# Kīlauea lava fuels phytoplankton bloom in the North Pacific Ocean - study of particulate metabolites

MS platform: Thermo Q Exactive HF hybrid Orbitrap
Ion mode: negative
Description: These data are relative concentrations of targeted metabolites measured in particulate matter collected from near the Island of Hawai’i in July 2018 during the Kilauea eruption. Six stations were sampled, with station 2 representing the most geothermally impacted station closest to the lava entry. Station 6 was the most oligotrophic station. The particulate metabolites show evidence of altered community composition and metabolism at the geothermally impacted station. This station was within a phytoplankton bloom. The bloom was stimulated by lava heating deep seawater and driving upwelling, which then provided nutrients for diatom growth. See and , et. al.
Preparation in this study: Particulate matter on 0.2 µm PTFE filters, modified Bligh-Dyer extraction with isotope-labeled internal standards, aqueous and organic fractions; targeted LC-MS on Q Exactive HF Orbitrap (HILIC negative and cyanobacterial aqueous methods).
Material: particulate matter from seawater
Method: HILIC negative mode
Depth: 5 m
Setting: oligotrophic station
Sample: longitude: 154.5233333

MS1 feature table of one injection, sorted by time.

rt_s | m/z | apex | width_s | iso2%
660 | 767.3367 | 7.5e4 | 9 | -
661 | 243.0986 | 2.3e5 | 9 | -
662 | 99.9247 | 1.1e5 | 4 | -
662 | 215.0326 | 1.0e5 | 7 | -
662 | 129.0182 | 7.0e4 | 6 | -
663 | 140.9182 | 2.8e5 | 29 | -
663 | 112.9845 | 9.7e4 | 21 | -
663 | 94.9300 | 5.9e4 | 20 | -
664 | 184.8936 | 1.4e5 | 8 | -
664 | 135.8939 | 1.3e5 | 6 | -
664 | 169.9167 | 1.0e5 | 5 | -
664 | 160.8413 | 8.5e4 | 4 | -
664 | 84.0079 | 8.4e4 | 24 | -
664 | 162.8383 | 7.4e4 | 5 | -
665 | 171.8308 | 2.3e5 | 7 | -
665 | 170.8326 | 1.9e5 | 15 | -
665 | 197.8076 | 1.7e5 | 6 | -
665 | 195.8106 | 1.5e5 | 5 | -
665 | 168.8356 | 1.3e5 | 14 | -
665 | 172.8297 | 1.2e5 | 6 | -
665 | 138.8592 | 1.1e5 | 23 | -
665 | 199.8048 | 9.3e4 | 4 | -
665 | 71.0126 | 6.2e4 | 12 | -
665 | 244.8819 | 4.4e4 | 9 | -
666 | 110.9334 | 2.1e5 | 40 | -
666 | 142.9164 | 2.0e5 | 8 | -
666 | 60.9827 | 1.9e5 | 6 | -
666 | 180.8124 | 1.7e5 | 21 | -
666 | 115.0026 | 1.5e5 | 6 | -
666 | 114.9352 | 1.3e5 | 6 | -
666 | 91.0581 | 1.1e5 | 6 | -
666 | 257.9394 | 8.4e4 | 47 | -
666 | 88.0393 | 5.1e4 | 5 | -
666 | 182.8100 | 4.2e4 | 11 | -
666 | 266.9316 | 3.4e4 | 10 | -
666 | 157.0116 | 2.9e4 | 6 | -
667 | 151.9504 | 1.1e5 | 37 | -
668 | 122.9510 | 1.2e5 | 32 | -
668 | 270.0662 | 4.1e4 | 7 | -
668 | 85.0283 | 2.8e4 | 6 | -
